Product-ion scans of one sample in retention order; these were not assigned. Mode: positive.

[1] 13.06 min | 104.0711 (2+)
strong (>30%): 58.0660 74.8463 86.0608 104.0712
medium (5-30%): 68.8834 74.8703 77.9503 87.0448 96.2351 107.8904

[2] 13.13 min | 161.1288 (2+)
strong (>30%): 84.0815 126.0916 161.1284
medium (5-30%): 143.1186
weak (<5%): 56.0504 67.0552 72.0451 72.0818 77.9488 81.9956

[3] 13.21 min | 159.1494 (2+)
strong (>30%): 86.0971 142.1227 159.1493
medium (5-30%): 69.0706 70.0660 72.0815
weak (<5%): 57.0343 86.0607 103.1227 128.1073

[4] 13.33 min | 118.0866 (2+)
strong (>30%): 55.0551 72.0816 101.0602 118.0865
medium (5-30%): 56.0504 59.0500 83.0497 85.5083 100.0760
weak (<5%): 78.2327

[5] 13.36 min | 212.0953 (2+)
strong (>30%): 212.0952
medium (5-30%): 58.0660
weak (<5%): 59.0501 72.0816 88.0763 90.0920 123.0114 168.0683

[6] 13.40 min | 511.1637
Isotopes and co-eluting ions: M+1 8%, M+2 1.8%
strong (>30%): 511.1636
medium (5-30%): 365.1056

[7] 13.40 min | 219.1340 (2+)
strong (>30%): 84.0814 130.0864 219.1339
medium (5-30%): 56.0504 173.1284
weak (<5%): 72.0815 74.4747 156.1013 202.0707 202.1070

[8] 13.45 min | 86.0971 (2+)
strong (>30%): 86.0971
medium (5-30%): 69.0705
weak (<5%): 72.0060 72.0515 75.0485 78.4211 78.4571 81.9757 81.9805 96.2291

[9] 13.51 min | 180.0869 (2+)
strong (>30%): 144.0655 162.0763
medium (5-30%): 56.9657 96.0450 97.0289 97.9917
weak (<5%): 69.0343 86.3656 115.0393 184.4951

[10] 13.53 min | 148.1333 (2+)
strong (>30%): 148.1333
medium (5-30%): 60.0817 84.0451
weak (<5%): 68.0503 88.0399 94.0657 102.0554 112.0761 130.0507 130.0866

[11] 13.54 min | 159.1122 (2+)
strong (>30%): 86.0971 142.1228
medium (5-30%): 57.0344 69.0707 86.0607
weak (<5%): 74.0609 103.1234

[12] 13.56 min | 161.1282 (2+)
strong (>30%): 84.0815 86.0971 87.1004 126.0916 144.1289 161.1292
medium (5-30%): 87.0639 88.1033 143.1180
weak (<5%): 88.0975

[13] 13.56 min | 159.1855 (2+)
strong (>30%): 86.0971 142.1228
medium (5-30%): 57.0344 69.0707 86.0607
weak (<5%): 74.0608 103.1236

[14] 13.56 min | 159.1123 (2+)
strong (>30%): 86.0971 142.1228
medium (5-30%): 57.0343 69.0706 86.0607
weak (<5%): 74.0608 103.1234

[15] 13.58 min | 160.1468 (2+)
strong (>30%): 86.0971 87.1004 143.1263
medium (5-30%): 57.0343 69.0707 70.0740 86.0607 87.0640
weak (<5%): 104.1268 142.1229

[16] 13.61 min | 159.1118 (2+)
strong (>30%): 86.0971 142.1227
medium (5-30%): 57.0344 69.0707 86.0607 103.1234
weak (<5%): 74.0607

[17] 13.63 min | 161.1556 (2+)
strong (>30%): 86.0971 87.1004 144.1288 161.1553
medium (5-30%): 84.0815 88.1036 126.0919
weak (<5%): 69.0707 87.0642 88.0652

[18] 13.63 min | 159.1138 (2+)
strong (>30%): 86.0971 142.1228
medium (5-30%): 57.0344 69.0707 86.0607
weak (<5%): 74.0608 103.1235

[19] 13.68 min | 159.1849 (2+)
strong (>30%): 86.0971 142.1227
medium (5-30%): 57.0343 69.0706 86.0607
weak (<5%): 74.0608 103.1235

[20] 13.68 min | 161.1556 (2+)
strong (>30%): 86.0971 87.1003 144.1288 161.1552
medium (5-30%): 84.0816 88.1035
weak (<5%): 58.0378 87.0638 126.0916 143.1272

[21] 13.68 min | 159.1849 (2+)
strong (>30%): 86.0971 142.1228
medium (5-30%): 69.0707 86.0607
weak (<5%): 57.0344 74.0607 103.1236

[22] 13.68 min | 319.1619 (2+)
strong (>30%): 70.0659 319.1613
medium (5-30%): 116.0709 204.0980
weak (<5%): 69.0342 98.0607 256.1289 274.1396 301.1506 302.1355

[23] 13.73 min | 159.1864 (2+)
strong (>30%): 86.0971 142.1228
medium (5-30%): 57.0344 69.0707 86.0608 103.1235
weak (<5%): 74.0606

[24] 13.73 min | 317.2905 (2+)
strong (>30%): 159.1492
medium (5-30%): 86.0971
weak (<5%): 69.0707 142.1228

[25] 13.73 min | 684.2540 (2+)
strong (>30%): 85.0291 145.0496 325.1128 487.1660
medium (5-30%): 61.0292 69.0343 97.0289 127.0391 163.0602 505.1759

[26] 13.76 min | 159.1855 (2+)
strong (>30%): 86.0971 142.1228
medium (5-30%): 57.0344 69.0707 86.0607
weak (<5%): 74.0607 103.1236

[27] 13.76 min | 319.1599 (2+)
strong (>30%): 70.0659 319.1612
medium (5-30%): 116.0709 204.0979
weak (<5%): 98.0605 144.0654 256.1292 274.1400 301.1503 302.1349

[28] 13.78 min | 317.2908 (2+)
strong (>30%): 159.1493
medium (5-30%): 86.0971
weak (<5%): 57.0344 69.0706 142.1230 300.3673

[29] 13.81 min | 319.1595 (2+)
strong (>30%): 70.0659 319.1612
medium (5-30%): 116.0708 204.0978
weak (<5%): 98.0604 144.0657 256.1296 274.1397 301.1507 302.1353

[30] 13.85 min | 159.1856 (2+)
strong (>30%): 86.0971 142.1228
medium (5-30%): 57.0344 69.0707 86.0607
weak (<5%): 74.0609 103.1236

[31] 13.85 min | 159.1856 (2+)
strong (>30%): 86.0971 142.1228
medium (5-30%): 69.0707 86.0607
weak (<5%): 57.0344 74.0609 103.1236

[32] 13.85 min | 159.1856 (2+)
strong (>30%): 86.0971 142.1228
medium (5-30%): 57.0344 69.0707 86.0608
weak (<5%): 74.0608 103.1235

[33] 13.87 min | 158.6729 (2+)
strong (>30%): 86.0971 142.1228
medium (5-30%): 69.0707 86.0609
weak (<5%): 57.0344 74.0608 103.1235

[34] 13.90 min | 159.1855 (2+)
strong (>30%): 86.0971 142.1228
medium (5-30%): 57.0344 69.0707 86.0608
weak (<5%): 74.0608 103.1234

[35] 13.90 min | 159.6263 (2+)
strong (>30%): 86.0971 87.1004 143.1263
medium (5-30%): 58.0378 69.0706 70.0740 86.0605 87.0639 142.1230
weak (<5%): 57.0345

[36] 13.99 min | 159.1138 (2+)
strong (>30%): 86.0971 142.1227
medium (5-30%): 57.0344 69.0706 86.0607 103.1235
weak (<5%): 74.0608

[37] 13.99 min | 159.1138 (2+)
strong (>30%): 86.0971 142.1228
medium (5-30%): 57.0343 69.0707 86.0607
weak (<5%): 74.0608 103.1235

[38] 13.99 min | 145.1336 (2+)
strong (>30%): 72.0816 128.1071 145.1333
medium (5-30%): 86.0608 86.0970
weak (<5%): 72.0445 78.5506 85.8215 85.8271 107.8687

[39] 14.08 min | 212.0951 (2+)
strong (>30%): 212.0952
weak (<5%): 58.0660 59.0500 70.0658 72.0815 88.0762 90.0918 123.0113 168.0687 195.1128

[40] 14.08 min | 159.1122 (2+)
strong (>30%): 86.0971 142.1228
medium (5-30%): 57.0343 69.0706 86.0607
weak (<5%): 74.0608 103.1234

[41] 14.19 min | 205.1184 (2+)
strong (>30%): 84.0815 130.0864 205.1184
medium (5-30%): 56.0504 142.0864
weak (<5%): 67.0550 107.8795 187.1083 188.0919

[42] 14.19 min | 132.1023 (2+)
strong (>30%): 55.0551 60.0816 73.0655 86.0971
weak (<5%): 78.4629 78.4834 85.8060 96.2199 121.7830 132.1019

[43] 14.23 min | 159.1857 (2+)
strong (>30%): 86.0971 142.1228
medium (5-30%): 57.0344 69.0706 86.0608
weak (<5%): 74.0607 103.1236

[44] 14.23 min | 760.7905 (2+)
strong (>30%): 84.0451 138.0551 204.0869
medium (5-30%): 96.0450 126.0553 144.0656 168.0655 186.0763 366.1380
weak (<5%): 98.0605

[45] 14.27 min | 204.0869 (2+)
strong (>30%): 84.0450 126.0552 138.0550
medium (5-30%): 56.0505 96.0450 144.0657 168.0654 186.0765 204.0869
weak (<5%): 98.0607

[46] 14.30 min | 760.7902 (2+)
strong (>30%): 138.0550 204.0868
medium (5-30%): 84.0451 96.0449 126.0552 144.0658 168.0657 186.0762 366.1405
weak (<5%): 98.0608

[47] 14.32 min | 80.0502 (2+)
strong (>30%): 80.0502
weak (<5%): 53.0395

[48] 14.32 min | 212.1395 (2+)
strong (>30%): 195.1129
medium (5-30%): 58.0661 70.0659 72.0815 90.0921 98.0606 123.0114 125.0712 167.1179 212.1387

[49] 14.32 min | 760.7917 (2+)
strong (>30%): 138.0550 204.0868
medium (5-30%): 84.0451 96.0449 126.0552 144.0657 168.0655 186.0763 366.1373
weak (<5%): 98.0606

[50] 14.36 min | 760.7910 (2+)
strong (>30%): 138.0550 204.0869
medium (5-30%): 84.0451 96.0449 126.0551 144.0655 168.0657 186.0759 366.1394
weak (<5%): 98.0605

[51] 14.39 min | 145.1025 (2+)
strong (>30%): 72.0815 128.1071
medium (5-30%): 57.0343 86.0607
weak (<5%): 74.0607 86.0969

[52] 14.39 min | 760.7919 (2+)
strong (>30%): 138.0550 204.0868
medium (5-30%): 84.0450 96.0449 126.0552 144.0657 168.0657 186.0761
weak (<5%): 98.0605 366.1394

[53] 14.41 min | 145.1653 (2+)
strong (>30%): 72.0816 128.1072
medium (5-30%): 86.0607
weak (<5%): 57.0344 74.0605 86.0968

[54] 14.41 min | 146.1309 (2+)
strong (>30%): 73.0849 129.1108
medium (5-30%): 72.0816 86.0605 87.0639 128.1071
weak (<5%): 56.0583 57.0345 58.0375 74.0606

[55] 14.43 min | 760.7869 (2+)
strong (>30%): 138.0550 204.0868
medium (5-30%): 84.0451 96.0449 126.0552 144.0654 168.0654 186.0759 366.1386
weak (<5%): 98.0605

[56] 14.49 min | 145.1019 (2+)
strong (>30%): 72.0816 128.1072
medium (5-30%): 57.0344 86.0607 86.0971
weak (<5%): 55.0551 74.0607

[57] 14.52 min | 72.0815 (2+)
strong (>30%): 72.0816
weak (<5%): 55.0552 69.0712 69.1034 75.0374 75.0589 75.0744 78.3706 78.3773 81.8965

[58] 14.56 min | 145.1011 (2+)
strong (>30%): 72.0815 128.1072
medium (5-30%): 86.0608 86.0971
weak (<5%): 57.0346 60.0452 69.0707 72.0453 74.0606

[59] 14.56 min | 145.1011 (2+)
strong (>30%): 72.0816 128.1072
medium (5-30%): 86.0607 86.0971
weak (<5%): 57.0345 69.0707 72.0452

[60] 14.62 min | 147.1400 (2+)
strong (>30%): 86.0971 130.1130 147.1396
medium (5-30%): 72.0814 73.0849 87.1006 88.1037 129.1107
weak (<5%): 69.0710 74.0884

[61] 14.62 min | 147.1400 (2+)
strong (>30%): 130.1131 147.1396
medium (5-30%): 72.0814 73.0849 86.0971 87.1004 88.1034
weak (<5%): 74.0493 77.9466 129.1109

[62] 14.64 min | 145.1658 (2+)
strong (>30%): 86.0971 128.1072
medium (5-30%): 69.0707 72.0452 72.0816 86.0606
weak (<5%): 57.0343 60.0453 82.0458 96.2253

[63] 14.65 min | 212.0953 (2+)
strong (>30%): 195.1129 212.0952
medium (5-30%): 58.0660 70.0659 98.0606 125.0711
weak (<5%): 72.0815 90.0918 123.0113 167.1180

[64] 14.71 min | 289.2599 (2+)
strong (>30%): 145.1336
medium (5-30%): 86.0970 128.1069
weak (<5%): 69.0706 70.6968 72.0818 300.3681

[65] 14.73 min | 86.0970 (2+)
strong (>30%): 86.0971
medium (5-30%): 69.0707

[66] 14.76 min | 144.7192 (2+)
strong (>30%): 86.0971 128.1073
medium (5-30%): 60.0453 69.0707 72.0452 72.0816
weak (<5%): 86.0610 103.1234

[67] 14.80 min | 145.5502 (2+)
strong (>30%): 86.0971 87.1004 129.1107
medium (5-30%): 60.0452 69.0708 70.0740 72.0451 73.0484 128.1071
weak (<5%): 104.1268

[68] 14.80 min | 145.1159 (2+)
strong (>30%): 86.0971 128.1072
medium (5-30%): 60.0452 69.0707 72.0452
weak (<5%): 72.0816 103.1234

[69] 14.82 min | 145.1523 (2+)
strong (>30%): 86.0971 128.1072
medium (5-30%): 69.0707 72.0452
weak (<5%): 60.0453 72.0817

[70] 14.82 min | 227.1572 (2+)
strong (>30%): 210.1319 227.1583
medium (5-30%): 70.0659 71.0693 84.0815 125.0712 126.0747
weak (<5%): 85.0847 154.0734 155.0775

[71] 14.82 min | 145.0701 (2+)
strong (>30%): 86.0971 128.1072
medium (5-30%): 60.0452 69.0707 72.0452
weak (<5%): 72.0815 103.1234

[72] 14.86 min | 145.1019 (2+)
strong (>30%): 86.0971 128.1072
medium (5-30%): 60.0453 69.0707 72.0452
weak (<5%): 103.1234

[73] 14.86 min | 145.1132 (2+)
strong (>30%): 86.0971 128.1072
medium (5-30%): 60.0452 69.0707 72.0452
weak (<5%): 72.0816

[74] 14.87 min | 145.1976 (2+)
strong (>30%): 86.0971 128.1072
medium (5-30%): 60.0452 69.0707 72.0452
weak (<5%): 103.1234

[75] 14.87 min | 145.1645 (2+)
strong (>30%): 86.0971 128.1072
medium (5-30%): 69.0707 72.0452
weak (<5%): 60.0453 103.1233

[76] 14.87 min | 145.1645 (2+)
strong (>30%): 86.0971 128.1072
medium (5-30%): 60.0453 69.0707 72.0452
weak (<5%): 103.1232

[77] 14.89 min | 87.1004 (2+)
strong (>30%): 87.1004
medium (5-30%): 70.0740
weak (<5%): 71.9832 77.9488 78.3994 78.4088 78.4547 81.9289 89.7119 96.2303

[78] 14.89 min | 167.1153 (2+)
strong (>30%): 167.1157
weak (<5%): 77.9508 81.2341 84.8048 84.8107 84.8756 86.3712 89.0008 107.8870 153.4887

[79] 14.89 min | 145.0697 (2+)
strong (>30%): 86.0971 128.1072
medium (5-30%): 60.0452 69.0706 72.0453
weak (<5%): 103.1233

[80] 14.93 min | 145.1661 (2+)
strong (>30%): 86.0971 128.1073
medium (5-30%): 60.0452 69.0706 72.0452

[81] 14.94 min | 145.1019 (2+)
strong (>30%): 86.0971 128.1072
medium (5-30%): 60.0451 69.0706 72.0451
weak (<5%): 103.1234

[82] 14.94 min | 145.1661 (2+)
strong (>30%): 86.0971 128.1072
medium (5-30%): 60.0452 69.0707 72.0452
weak (<5%): 103.1232

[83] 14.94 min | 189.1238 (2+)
strong (>30%): 86.0970 128.1072 145.1336
medium (5-30%): 69.0707 72.0452
weak (<5%): 60.0452 78.6142 129.1028 153.1657 171.1126

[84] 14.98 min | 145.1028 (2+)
strong (>30%): 86.0971 128.1072
medium (5-30%): 69.0707 72.0451
weak (<5%): 60.0452 103.1232

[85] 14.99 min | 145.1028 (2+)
strong (>30%): 86.0971 128.1072
medium (5-30%): 60.0453 69.0707 72.0451
weak (<5%): 103.1236

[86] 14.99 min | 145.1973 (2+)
strong (>30%): 86.0971 128.1072
medium (5-30%): 60.0452 69.0707 72.0452
weak (<5%): 103.1235

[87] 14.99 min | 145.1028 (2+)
strong (>30%): 86.0971 128.1072
medium (5-30%): 60.0452 69.0707 72.0452
weak (<5%): 103.1233

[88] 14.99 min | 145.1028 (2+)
strong (>30%): 86.0971 128.1072
medium (5-30%): 60.0452 69.0707 72.0452
weak (<5%): 103.1234

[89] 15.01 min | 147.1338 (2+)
strong (>30%): 86.0971 87.1004 88.1035 130.1131
medium (5-30%): 69.0708 70.0741 73.0487 74.0493 88.0976 129.1111

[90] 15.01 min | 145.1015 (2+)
strong (>30%): 86.0971 128.1072
medium (5-30%): 60.0453 69.0707 72.0452

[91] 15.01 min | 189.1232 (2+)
strong (>30%): 86.0971 128.1073 145.1337
medium (5-30%): 60.0455 69.0707 72.0455 171.1134
weak (<5%): 75.1462 78.4822 152.9513

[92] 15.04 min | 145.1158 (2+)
strong (>30%): 86.0971 128.1072
medium (5-30%): 60.0452 69.0707 72.0452

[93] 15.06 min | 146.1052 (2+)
strong (>30%): 86.0971 87.1003 129.1107
medium (5-30%): 60.0452 69.0706 70.0740 72.0452 73.0485 128.1072
weak (<5%): 61.0487

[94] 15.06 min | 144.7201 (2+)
strong (>30%): 86.0971 128.1072
medium (5-30%): 60.0452 69.0707 72.0452
weak (<5%): 103.1234

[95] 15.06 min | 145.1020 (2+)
strong (>30%): 86.0971 128.1072
medium (5-30%): 60.0452 69.0707 72.0451

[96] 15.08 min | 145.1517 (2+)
strong (>30%): 86.0971 128.1072
medium (5-30%): 60.0452 69.0707 72.0451
weak (<5%): 103.1235

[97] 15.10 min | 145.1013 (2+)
strong (>30%): 86.0971 128.1072
medium (5-30%): 69.0707 72.0452
weak (<5%): 60.0453 103.1235

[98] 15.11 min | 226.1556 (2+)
strong (>30%): 209.1286 226.1551
medium (5-30%): 70.0659 84.0814 125.0712 154.0739
weak (<5%): 71.7991 153.0667 185.1141 203.1247

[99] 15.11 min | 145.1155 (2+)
strong (>30%): 86.0971 128.1072
medium (5-30%): 60.0452 69.0707 72.0452
weak (<5%): 103.1233

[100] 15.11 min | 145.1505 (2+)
strong (>30%): 86.0971 128.1072
medium (5-30%): 69.0706 72.0452
weak (<5%): 60.0452 103.1237

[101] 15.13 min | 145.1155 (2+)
strong (>30%): 86.0971 128.1072
medium (5-30%): 60.0453 69.0707 72.0451

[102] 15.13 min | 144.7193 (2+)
strong (>30%): 86.0971 128.1072
medium (5-30%): 60.0452 69.0707 72.0452
weak (<5%): 103.1234

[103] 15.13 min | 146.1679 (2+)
strong (>30%): 86.0971 87.1003 129.1108
medium (5-30%): 60.0453 69.0706 70.0740 72.0451 73.0485
weak (<5%): 104.1270 128.1075

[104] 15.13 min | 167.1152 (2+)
strong (>30%): 167.1155
weak (<5%): 74.5717 77.7929 77.8488 78.0800 81.3375 86.3602 107.8734 138.5559 159.0603

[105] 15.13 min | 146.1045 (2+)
strong (>30%): 86.0971 87.1004 129.1107
medium (5-30%): 60.0452 69.0706 70.0740 72.0452 73.0485 128.1072
weak (<5%): 61.0485

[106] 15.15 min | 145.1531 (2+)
strong (>30%): 86.0971 128.1072
medium (5-30%): 69.0706 72.0452
weak (<5%): 60.0452 103.1237

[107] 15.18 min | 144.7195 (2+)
strong (>30%): 86.0971 128.1072
medium (5-30%): 60.0452 69.0707 72.0452
weak (<5%): 103.1235

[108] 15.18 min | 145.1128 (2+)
strong (>30%): 86.0971 128.1072
medium (5-30%): 69.0707 72.0452
weak (<5%): 60.0452 103.1238

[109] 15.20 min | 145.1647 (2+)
strong (>30%): 86.0971 128.1072
medium (5-30%): 60.0452 69.0707 72.0452
weak (<5%): 103.1235

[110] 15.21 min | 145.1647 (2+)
strong (>30%): 86.0971 128.1073
medium (5-30%): 60.0453 69.0707 72.0452
weak (<5%): 103.1237

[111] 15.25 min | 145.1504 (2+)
strong (>30%): 86.0971 128.1072
medium (5-30%): 69.0707 72.0452
weak (<5%): 60.0452

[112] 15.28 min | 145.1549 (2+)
strong (>30%): 86.0972 128.1073
medium (5-30%): 60.0453 69.0707 72.0452
weak (<5%): 103.1238

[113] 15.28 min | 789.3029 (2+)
strong (>30%): 84.0450 126.0552 138.0550 204.0868
medium (5-30%): 96.0450 144.0654 168.0654 186.0761 366.1397
weak (<5%): 98.0609

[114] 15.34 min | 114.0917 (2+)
strong (>30%): 114.0917
medium (5-30%): 55.0551 60.0452 72.0452 72.0815
weak (<5%): 69.0707 75.1017 79.0548 81.9275 96.0814

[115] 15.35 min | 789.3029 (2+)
strong (>30%): 84.0451 126.0552 138.0550 204.0868
medium (5-30%): 96.0448 144.0656 168.0656 186.0761 366.1394
weak (<5%): 98.0604

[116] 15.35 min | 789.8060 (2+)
strong (>30%): 84.0450 126.0551 138.0549 204.0868
medium (5-30%): 96.0450 144.0655 168.0657 186.0759 205.0903 366.1396

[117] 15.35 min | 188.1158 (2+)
strong (>30%): 84.0450 102.0553 133.5969 156.1078 165.1129 183.1490 188.1154
medium (5-30%): 100.5919 117.1024 228.1704

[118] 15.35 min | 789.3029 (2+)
strong (>30%): 126.0552 138.0550 204.0868
medium (5-30%): 84.0451 96.0449 144.0656 168.0655 186.0762 366.1395
weak (<5%): 133.0609

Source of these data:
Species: Homo sapiens
Mass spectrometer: Thermo Q Exactive HF hybrid Orbitrap
Time: infancy
Clinical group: not peanut allergic (tolerant)
Material: feces
This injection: allergic infant: Tolerant infant; chromatography: HILIC; SeQuant ZIC-pHILIC (150 x 2.1 mm,5um)
Project: Stool global metabolite levels in peanut allergy (Part 2)
Repository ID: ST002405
